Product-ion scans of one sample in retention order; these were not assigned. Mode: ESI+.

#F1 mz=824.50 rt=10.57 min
mz         rel_int
817.424    100
806.443    27
801.432    23
818.433    22
816.320    22
805.419    22
809.326    20
815.470    18
808.345    18
802.412    17
815.397    17
807.506    17
811.296    16
808.461    15
816.432    15
810.688    15
801.378    15
809.832    14
813.515    14
812.521    14
810.499    12
820.491    12
812.330    11

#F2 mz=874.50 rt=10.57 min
mz         rel_int
861.445    100
862.461    39
853.528    22
865.930    22
856.550    20
857.543    18
860.334    18
860.546    17
854.744    17
863.440    16
869.363    15
857.341    15
852.512    15
868.213    15
857.132    14
871.439    14
855.723    14
866.331    13
861.738    13
853.368    13
862.121    13
856.346    13
865.146    13
869.132    12
872.872    12
854.270    12
855.411    12
849.518    12
865.526    11
866.863    11
868.966    11
859.454    11

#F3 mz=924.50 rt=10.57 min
mz         rel_int
921.504    100
922.507    78
906.492    44
905.472    39
920.566    37
911.366    37
900.584    34
902.170    34
905.542    28
918.570    25
907.549    23
910.548    23
902.556    22
905.345    22
917.355    21
902.363    21
915.447    20
914.276    20
918.752    20
905.150    19
904.955    19
907.449    18
901.560    18
909.550    18
909.351    17
911.144    17
904.537    17
921.186    17
915.964    17

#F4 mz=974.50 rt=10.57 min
mz         rel_int
965.522    100
966.538    56
967.542    33
972.594    24
963.388    23
960.305    21
962.783    20
971.437    17
958.587    17
969.206    17
971.604    16
945.791    15
960.602    15
972.395    13
955.415    13
964.581    13
969.000    13
967.351    13
968.527    13
959.441    13
952.864    12
953.859    12
948.797    12
946.599    12
955.198    12
944.584    12
971.800    12
966.001    11
952.368    11
968.186    11
958.375    11
958.767    11
950.586    11
953.560    11

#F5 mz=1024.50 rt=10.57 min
mz         rel_int
1014.485   100
1010.576   84
1001.404   82
1014.078   79
1007.041   71
1013.860   68
1011.592   67
1021.881   65
1006.576   63
1018.631   61
1003.216   59
1005.240   58
1009.577   57
1005.633   55
1013.648   54
1000.420   53
1016.630   52
1000.198   50
1013.465   49
1003.435   49
1020.133   46
1022.107   44
1016.016   42
1013.020   41
1015.616   40
1020.392   40
1021.403   40
1020.613   39
1008.421   39
1021.097   38
1004.616   38
1006.148   37
1022.356   36

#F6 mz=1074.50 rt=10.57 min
mz         rel_int
1072.429   100
1055.055   96
1071.665   67
1069.057   67
1066.077   64
1054.538   64
1067.248   58
1055.549   56
1074.486   52
1060.871   52
1065.067   52
1062.157   50
1067.585   48
1060.469   47
1058.399   46
1051.854   44
1071.860   43
1062.842   43
1064.649   43
1064.218   41
1067.649   40
1055.144   39
1063.654   38
1052.558   38
1072.272   35
1063.501   35
1065.631   35
1064.900   35
1051.032   35
1056.450   34
1069.649   34
1068.301   34
1070.405   33
1059.541   33
1062.267   32
1052.655   32

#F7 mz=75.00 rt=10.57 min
mz         rel_int
59.049     100
69.045     29
60.044     10
53.002     9
60.081     9
72.044     5
61.032     5
58.064     5
53.042     4
51.022     4
55.058     4

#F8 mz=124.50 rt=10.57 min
mz         rel_int
118.085    100
58.064     65
59.048     23
59.071     19
65.037     14
121.027    13
93.053     11
72.080     11
73.063     10
70.064     8
119.088    7
61.028     6
109.010    6
77.040     6
103.056    6
91.052     6
120.079    5
108.078    5
107.075    5
56.049     5
84.042     5
80.053     5
60.044     4

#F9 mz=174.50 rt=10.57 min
mz         rel_int
162.113    100
149.025    81
171.148    67
135.044    52
163.038    31
84.961     23
77.039     23
84.083     21
115.056    19
130.085    19
72.043     19
141.068    17
105.073    17
166.094    17
163.130    17
107.049    16
165.080    16
89.072     16
133.065    15
169.079    15
73.066     15
119.086    15
117.064    14
147.060    14
81.069     14
160.098    13
135.116    13
103.039    13
127.051    13
55.054     13
158.091    13
172.110    12
170.069    12
150.030    12
164.111    12
93.067     11

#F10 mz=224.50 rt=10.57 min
mz         rel_int
149.022    100
205.158    80
165.056    43
207.163    34
93.068     25
220.178    23
73.063     23
159.064    23
222.117    22
147.082    22
91.052     21
217.108    21
219.176    20
206.164    18
77.038     18
203.148    18
177.128    17
115.048    17
121.028    17
187.073    16
155.072    16
131.104    16
149.059    16
117.074    16
205.083    15
121.100    15
79.052     15
209.147    14
207.034    14
121.062    14
57.067     14
171.104    14
180.086    13
215.125    13
105.034    13
141.004    13

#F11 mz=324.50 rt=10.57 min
mz         rel_int
310.202    100
301.122    41
311.207    30
85.028     25
315.134    22
255.112    18
305.093    17
283.105    16
312.215    14
241.099    13
201.044    11
251.127    10
317.120    10
215.125    10
291.136    9
302.125    9
307.098    9
190.087    9
284.110    8
174.090    8
321.140    8
303.183    8
311.138    8
306.266    7
112.895    7
287.144    7
308.184    7
245.071    7
231.112    6
133.085    6
227.119    6
131.086    6
269.132    6
114.895    6
212.095    5
300.232    5

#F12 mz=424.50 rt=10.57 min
mz         rel_int
133.086    100
415.259    98
409.188    96
416.317    95
295.106    71
385.166    69
221.087    61
207.038    52
412.261    51
413.264    48
407.199    48
405.222    47
413.126    45
386.148    43
411.224    43
403.188    43
395.227    42
421.269    42
89.060     41
177.116    40
405.178    40
99.045     39
415.159    38
409.276    38
407.395    38
296.102    38
185.118    38
414.208    35
151.097    35
381.219    34
401.244    33
355.083    33
417.159    32
407.307    32
149.022    32
420.766    31

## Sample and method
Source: Homo sapiens
Mass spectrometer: TripleTOF 5600+
Material: serum
Method: SWATH positive mode
Clinical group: NASH without carcinoma
Data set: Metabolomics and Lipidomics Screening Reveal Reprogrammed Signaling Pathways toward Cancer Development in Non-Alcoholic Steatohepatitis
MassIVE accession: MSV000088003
